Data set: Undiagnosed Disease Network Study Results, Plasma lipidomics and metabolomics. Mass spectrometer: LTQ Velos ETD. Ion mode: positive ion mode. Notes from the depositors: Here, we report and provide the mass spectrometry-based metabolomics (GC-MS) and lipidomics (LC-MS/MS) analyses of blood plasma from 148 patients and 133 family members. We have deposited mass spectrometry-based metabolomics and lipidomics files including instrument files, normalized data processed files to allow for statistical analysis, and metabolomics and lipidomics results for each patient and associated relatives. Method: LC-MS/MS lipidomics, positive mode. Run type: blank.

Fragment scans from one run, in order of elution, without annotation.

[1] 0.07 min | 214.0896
{"ms2": [[88.109, 41], [167.098, 603], [173.014, 270], [177.073, 75], [178.025, 80], [178.893, 49], [196.092, 999]]}

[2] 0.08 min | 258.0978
{"ms2": [[104.115, 100], [116.082, 103], [162.181, 91], [163.040, 231], [186.173, 513], [187.171, 107], [188.164, 237], [197.082, 90], [198.181, 153], [216.915, 273], [230.243, 170], [239.167, 191], [240.164, 677], [240.969, 999]]}

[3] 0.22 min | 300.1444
{"ms2": [[106.122, 136], [142.177, 64], [156.952, 54], [179.119, 52], [215.155, 195], [225.172, 102], [238.052, 280], [239.142, 238], [240.010, 180], [255.979, 52], [259.126, 111], [269.226, 50], [273.289, 75], [283.311, 999]]}

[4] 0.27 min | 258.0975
{"ms2": [[94.966, 165], [111.089, 89], [123.085, 152], [171.144, 121], [184.168, 92], [185.972, 127], [198.204, 215], [202.098, 85], [205.192, 119], [213.136, 183], [217.086, 655], [218.018, 57], [239.244, 311], [241.190, 999]]}

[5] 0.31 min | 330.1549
{"ms2": [[106.022, 45], [145.139, 203], [186.117, 373], [187.094, 43], [248.143, 123], [248.896, 47], [271.716, 52], [286.125, 61], [288.231, 45], [295.247, 51], [311.203, 60], [312.294, 154], [313.202, 146], [330.158, 999]]}

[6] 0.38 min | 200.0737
{"ms2": [[140.063, 579], [140.984, 92], [158.078, 814], [159.085, 999], [176.887, 52], [181.132, 102], [182.129, 946]]}

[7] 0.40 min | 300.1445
{"ms2": [[97.091, 101], [123.167, 105], [159.154, 80], [179.166, 130], [179.888, 116], [225.244, 225], [240.167, 98], [242.013, 349], [243.239, 135], [253.890, 355], [259.010, 115], [264.244, 415], [282.024, 997], [283.234, 999]]}

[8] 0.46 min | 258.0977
{"ms2": [[105.102, 171], [184.172, 199], [184.787, 140], [186.032, 316], [192.239, 273], [199.199, 237], [200.249, 153], [214.962, 294], [217.041, 425], [222.196, 511], [228.094, 210], [230.043, 322], [239.273, 530], [241.100, 999]]}

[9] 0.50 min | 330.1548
{"ms2": [[145.103, 227], [171.098, 203], [181.041, 233], [186.071, 999], [244.935, 186], [248.109, 368], [258.066, 264], [270.217, 361], [271.998, 212], [272.985, 228], [288.968, 187], [311.384, 341], [312.262, 610], [313.198, 394]]}

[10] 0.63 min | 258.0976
{"ms2": [[133.088, 63], [147.016, 158], [176.036, 75], [182.092, 85], [183.128, 120], [197.010, 167], [198.138, 160], [200.104, 158], [215.790, 111], [216.964, 311], [223.142, 153], [240.050, 526], [240.878, 999], [249.118, 145]]}

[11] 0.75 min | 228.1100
{"ms2": [[146.044, 112], [160.049, 110], [168.140, 150], [170.026, 272], [184.043, 220], [185.186, 43], [187.135, 108], [199.003, 47], [209.253, 210], [210.127, 999], [211.223, 546]]}

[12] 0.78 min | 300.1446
{"ms2": [[157.053, 72], [167.983, 128], [208.099, 71], [213.211, 110], [237.769, 250], [240.143, 166], [242.266, 218], [254.113, 212], [256.116, 73], [259.027, 205], [263.800, 137], [272.199, 231], [282.259, 708], [283.228, 999]]}
